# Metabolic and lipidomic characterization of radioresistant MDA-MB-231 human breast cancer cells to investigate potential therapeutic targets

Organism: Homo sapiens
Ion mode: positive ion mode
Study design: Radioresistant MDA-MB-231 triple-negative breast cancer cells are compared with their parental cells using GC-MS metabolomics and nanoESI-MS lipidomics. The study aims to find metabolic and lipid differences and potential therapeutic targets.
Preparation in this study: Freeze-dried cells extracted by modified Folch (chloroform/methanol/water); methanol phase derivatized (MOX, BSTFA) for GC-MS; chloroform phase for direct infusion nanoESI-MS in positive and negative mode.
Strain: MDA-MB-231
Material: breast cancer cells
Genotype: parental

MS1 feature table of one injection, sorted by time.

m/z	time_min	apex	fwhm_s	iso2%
834.8	0.53	1.6e4	2	-
1036.0	0.54	3.0e4	9	-
1014.3	0.54	2.8e4	5	-
820.6	0.54	2.5e4	2	-
613.0	0.54	2.2e4	7	-
685.7	0.54	1.9e4	3	-
772.3	0.54	1.7e4	3	-
580.1	0.54	1.7e4	2	-
706.6	0.54	2.9e4	9	-
960.2	0.54	1.9e4	2	-
609.7	0.54	3.4e4	1	-
817.5	0.54	2.8e4	11	-
748.5	0.54	2.3e4	5	-
744.6	0.54	1.9e4	1	-
770.3	0.54	1.8e4	3	-
1042.2	0.54	1.7e4	2	-
686.0	0.54	1.9e4	13	-
1069.4	0.54	1.9e4	4	-
906.2	0.54	1.7e4	3	-
1014.4	0.54	2.6e4	2	-
815.1	0.54	2.5e4	16	-
796.5	0.54	2.3e4	29	-
508.6	0.54	2.3e4	5	-
748.5	0.54	2.2e4	7	-
579.6	0.54	2.2e4	4	-
625.2	0.54	1.9e4	2	-
782.6	0.55	3.5e4	10	-
817.2	0.55	3.2e4	3	-
800.0	0.55	2.4e4	2	-
721.4	0.55	2.4e4	3	-
1008.5	0.55	1.9e4	2	-
834.6	0.55	1.8e4	2	-
1059.4	0.55	1.8e4	4	-
732.1	0.55	3.2e4	1	-
564.3	0.55	2.7e4	6	-
834.2	0.55	2.5e4	7	-
798.4	0.55	2.4e4	4	-
1168.7	0.55	2.2e4	1	-
825.9	0.55	2.1e4	8	-
684.3	0.55	2.0e4	3	-
537.2	0.55	2.0e4	4	-
1034.4	0.55	1.9e4	3	-
810.8	0.55	1.8e4	2	-
685.4	0.55	1.8e4	1	-
565.0	0.55	1.7e4	3	-
707.6	0.55	1.7e4	6	-
789.5	0.55	3.1e4	4	-
811.6	0.55	2.0e4	7	-
1033.3	0.55	1.7e4	8	-
1040.7	0.55	1.7e4	1	-
790.3	0.55	2.6e4	6	-
670.2	0.55	2.0e4	5	-
775.2	0.55	2.0e4	13	-
1169.7	0.55	1.7e4	1	-
958.0	0.55	1.6e4	2	-
895.9	0.56	3.1e4	4	-
612.1	0.56	2.3e4	1	-
593.9	0.56	2.2e4	13	-
775.8	0.56	2.1e4	8	-
793.5	0.56	2.0e4	1	-
754.4	0.56	1.9e4	5	-
807.4	0.56	1.7e4	3	-
522.5	0.56	1.7e4	2	-
576.1	0.56	2.9e4	5	-
1044.3	0.56	1.9e4	5	-
794.5	0.56	1.9e4	6	-
575.7	0.56	1.7e4	3	-
707.5	0.56	1.7e4	7	-
782.2	0.56	1.6e4	1	-
1036.5	0.56	2.4e4	6	-
609.8	0.56	2.4e4	1	-
795.4	0.56	2.0e4	8	-
1168.4	0.56	1.9e4	4	-
800.0	0.56	1.9e4	1	-
763.1	0.56	1.7e4	3	-
984.7	0.56	1.6e4	4	-
532.2	0.56	2.9e4	2	-
1080.3	0.56	2.8e4	1	-
809.6	0.56	2.4e4	10	-
735.0	0.56	2.3e4	1	-
562.5	0.56	2.1e4	1	-
835.5	0.56	2.0e4	3	-
561.1	0.56	1.7e4	7	-
1099.6	0.56	1.7e4	2	-
762.7	0.56	2.6e4	2	-
985.3	0.56	2.3e4	7	-
770.5	0.56	1.9e4	6	-
600.6	0.56	1.8e4	2	-
1008.9	0.57	2.7e4	2	-
563.9	0.57	2.1e4	6	-
772.6	0.57	2.1e4	7	-
537.2	0.57	1.8e4	6	-
747.9	0.57	1.6e4	2	-
734.3	0.57	2.7e4	1	-
821.3	0.57	2.4e4	6	-
773.1	0.57	1.9e4	5	-
598.7	0.57	1.7e4	9	-
827.1	0.57	1.7e4	2	-
783.6	0.57	2.2e4	8	-
735.5	0.57	2.1e4	8	-
